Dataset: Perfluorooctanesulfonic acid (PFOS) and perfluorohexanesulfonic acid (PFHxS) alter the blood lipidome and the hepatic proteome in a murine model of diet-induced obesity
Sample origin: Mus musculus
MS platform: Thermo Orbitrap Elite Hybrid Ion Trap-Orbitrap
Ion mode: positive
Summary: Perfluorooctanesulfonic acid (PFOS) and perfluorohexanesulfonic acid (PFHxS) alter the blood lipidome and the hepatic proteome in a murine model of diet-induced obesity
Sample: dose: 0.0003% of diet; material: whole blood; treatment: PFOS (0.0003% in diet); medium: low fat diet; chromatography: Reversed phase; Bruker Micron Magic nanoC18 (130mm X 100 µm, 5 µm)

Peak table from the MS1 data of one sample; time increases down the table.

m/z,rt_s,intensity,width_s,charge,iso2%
427.203,2071,1.0e3,18,-,-
453.209,2071,1.0e3,22,-,-
503.084,2071,1.0e3,62,-,-
550.217,2071,9.7e2,40,-,-
457.256,2071,9.5e2,111,-,-
443.047,2071,9.3e2,26,-,-
710.951,2071,8.8e2,25,-,-
765.154,2071,8.6e2,25,-,-
632.169,2071,8.2e2,29,-,-
565.281,2071,7.9e2,36,-,-
657.254,2071,7.6e2,20,-,-
367.263,2071,7.5e2,36,-,-
501.086,2074,2.4e3,69,-,-
786.519,2074,2.2e3,143,-,-
471.096,2074,2.0e3,163,-,-
830.545,2074,1.7e3,158,-,-
425.127,2074,1.1e3,111,-,-
467.032,2074,1.0e3,79,-,-
428.197,2074,8.4e2,46,-,-
548.058,2074,7.6e2,29,-,-
381.279,2077,1.0e4,153,-,-
370.314,2077,1.7e3,55,-,-
481.157,2077,1.3e3,62,-,-
374.080,2077,1.2e3,188,-,-
473.272,2077,1.1e3,120,-,-
383.257,2077,8.1e2,56,-,-
417.049,2080,7.6e3,14,-,-
703.422,2080,1.9e3,136,1,-
504.344,2080,1.0e3,192,-,-
702.498,2080,9.3e2,67,-,-
743.497,2080,8.7e2,115,-,-
631.191,2080,8.5e2,19,-,-
459.024,2080,7.9e2,48,-,-
443.031,2080,7.8e2,44,-,-
462.213,2080,7.2e2,35,-,-
587.325,2080,6.9e2,34,-,-
406.265,2083,1.3e3,216,-,-
697.359,2083,1.3e3,112,-,-
490.107,2083,1.2e3,104,-,-
413.007,2083,1.1e3,13,-,-
609.307,2083,1.1e3,146,-,-
566.069,2083,1.0e3,45,-,-
462.948,2083,9.0e2,37,-,-
831.548,2083,8.3e2,30,-,-
456.120,2083,8.1e2,47,-,-
391.173,2083,6.9e2,16,-,-
611.248,2086,6.2e3,39,1,-
535.969,2086,8.9e2,30,-,-
463.266,2087,1.3e3,163,-,-
581.104,2087,1.3e3,11,-,-
399.038,2087,7.2e2,25,-,-
577.101,2089,2.0e3,93,-,-
353.158,2089,1.0e3,11,-,-
580.104,2089,8.0e2,69,-,-
569.313,2089,7.1e2,28,-,-
350.145,2093,2.9e3,44,-,-
416.197,2093,2.0e3,19,-,-
808.582,2093,8.3e2,22,-,-
443.150,2095,8.7e3,24,1,-
403.245,2095,3.4e3,109,-,-
435.134,2095,3.0e3,13,-,-
747.448,2095,1.8e3,133,-,-
439.230,2095,1.4e3,47,-,-
443.297,2095,1.1e3,160,-,-
741.386,2095,1.1e3,47,-,-
631.351,2095,9.7e2,79,-,-
614.445,2095,7.3e2,31,-,-
387.088,2097,2.1e3,26,-,-
481.261,2097,8.3e2,30,-,-
704.425,2097,7.7e2,18,-,-
393.243,2097,7.3e2,49,-,-
413.096,2098,6.4e3,70,-,-
393.210,2098,1.3e3,166,-,-
487.323,2098,1.1e3,74,-,-
675.378,2098,1.0e3,51,-,-
625.392,2098,1.0e3,19,-,-
389.171,2100,8.7e3,10,1,-
476.181,2100,1.2e3,87,-,-
578.101,2100,1.0e3,44,-,-
595.135,2100,9.3e2,49,-,-
648.164,2100,9.1e2,18,-,-
630.881,2100,7.4e2,15,-,-
489.302,2102,1.6e3,14,-,-
384.329,2102,1.2e3,74,-,-
365.266,2102,1.0e3,19,-,-
375.155,2102,8.8e2,10,-,-
522.354,2102,8.7e2,27,-,-
383.167,2102,7.5e2,12,-,-
405.261,2103,4.8e3,150,-,-
447.271,2103,1.2e3,13,-,-
660.906,2103,1.0e3,18,-,-
671.897,2103,9.6e2,17,-,-
413.007,2103,9.2e2,59,-,-
669.418,2103,8.9e2,13,-,-
575.103,2105,4.9e3,113,1,-
532.113,2105,3.6e3,14,1,-
456.358,2105,2.6e3,19,-,-
652.393,2105,1.0e3,19,-,-
367.245,2105,9.8e2,46,-,-
487.302,2105,9.8e2,70,-,-
354.671,2105,8.6e2,27,-,-
354.619,2105,8.4e2,26,-,-
363.022,2105,7.9e2,19,-,-
628.192,2109,6.0e3,117,1,28
583.253,2109,1.5e3,21,-,-
479.332,2109,1.2e3,216,-,-
638.893,2109,1.1e3,12,-,-
630.380,2109,1.0e3,18,-,-
399.045,2109,1.0e3,85,-,-
449.114,2109,9.1e2,54,-,-
707.453,2109,7.9e2,28,-,-
437.235,2112,1.4e3,117,-,-
439.088,2112,1.2e3,97,-,-
354.807,2112,1.1e3,56,-,-
908.236,2112,1.1e3,84,-,-
470.087,2112,1.0e3,85,-,-
910.235,2112,7.6e2,26,-,-
457.256,2112,7.5e2,11,-,-
398.067,2114,3.8e3,11,-,-
391.246,2114,1.9e3,136,-,-
547.075,2114,1.2e3,72,-,-
746.524,2114,9.6e2,69,-,-
354.663,2114,9.6e2,20,-,-
353.070,2114,9.0e2,13,-,-
636.422,2114,7.2e2,46,-,-
575.375,2114,7.2e2,22,-,-
522.117,2117,7.5e2,25,-,-
355.525,2117,6.9e2,20,-,-
551.107,2120,4.4e3,13,1,-
573.088,2120,3.6e3,13,1,-
704.210,2120,1.0e3,78,-,-
1074.304,2120,9.2e2,59,-,-
435.271,2123,1.2e3,57,-,-
433.292,2123,1.2e3,95,-,-
383.026,2123,1.1e3,143,-,-
429.318,2123,1.1e3,71,-,-
353.267,2123,7.7e2,20,-,-
432.885,2125,2.1e3,15,-,-
479.297,2125,9.3e2,58,-,-
355.479,2125,8.9e2,29,-,-
550.386,2125,7.6e2,29,-,-
361.104,2125,7.6e2,12,-,-
1038.269,2125,7.3e2,22,-,-
621.416,2127,2.1e3,22,-,-
565.123,2127,1.3e3,80,-,-
784.582,2127,1.2e3,54,-,-
507.083,2127,9.9e2,51,-,-
393.261,2127,9.5e2,109,-,-
354.677,2127,7.4e2,12,-,-
641.258,2129,1.2e3,50,-,-
355.531,2129,8.9e2,29,-,-
428.121,2129,7.2e2,17,-,-
418.016,2129,7.1e2,19,-,-
523.323,2129,7.0e2,21,-,-
387.181,2132,8.2e3,11,1,-
384.097,2132,5.6e3,11,1,-
373.103,2132,4.3e3,72,-,-
403.138,2132,3.9e3,11,-,-
427.059,2132,2.0e3,61,-,-
395.167,2132,1.3e3,40,-,-
619.096,2132,1.0e3,48,-,-
543.098,2132,1.0e3,88,-,-
354.680,2132,8.1e2,14,-,-
376.708,2132,7.1e2,24,-,-
359.101,2134,5.6e3,12,-,-
433.065,2134,8.6e2,21,-,-
762.197,2134,7.7e2,26,-,-
361.060,2134,6.9e2,16,-,-
385.273,2136,2.4e3,104,-,-
381.083,2136,1.7e3,9,-,-
575.094,2136,1.2e3,27,-,-
782.186,2136,8.6e2,8,-,-
414.060,2136,7.9e2,35,-,-
354.806,2138,1.2e3,25,-,-
354.671,2138,8.6e2,15,-,-
387.155,2140,9.4e3,12,1,-
441.163,2140,2.7e3,18,-,-
736.496,2140,1.7e3,9,1,-
383.295,2140,1.5e3,151,-,-
415.246,2140,1.1e3,24,-,-
402.020,2140,1.1e3,68,-,-
369.351,2140,8.7e2,17,-,-
581.240,2140,8.6e2,17,-,-
456.119,2140,8.2e2,21,-,-
532.112,2142,3.1e3,16,1,-
443.112,2142,1.2e3,17,-,-
393.014,2142,1.0e3,17,-,-
429.282,2142,9.2e2,12,-,-
544.105,2142,8.9e2,69,-,-
351.121,2142,8.3e2,10,-,-
395.294,2142,8.2e2,26,-,-
355.514,2142,7.5e2,10,-,-
459.271,2142,7.2e2,17,-,-
367.263,2142,7.0e2,17,-,-
355.267,2143,1.7e3,12,-,-
494.191,2143,1.4e3,15,-,-
527.295,2143,1.1e3,35,-,-
462.947,2143,9.8e2,26,-,-
756.550,2143,7.5e2,46,-,-
367.085,2145,1.3e3,153,-,-
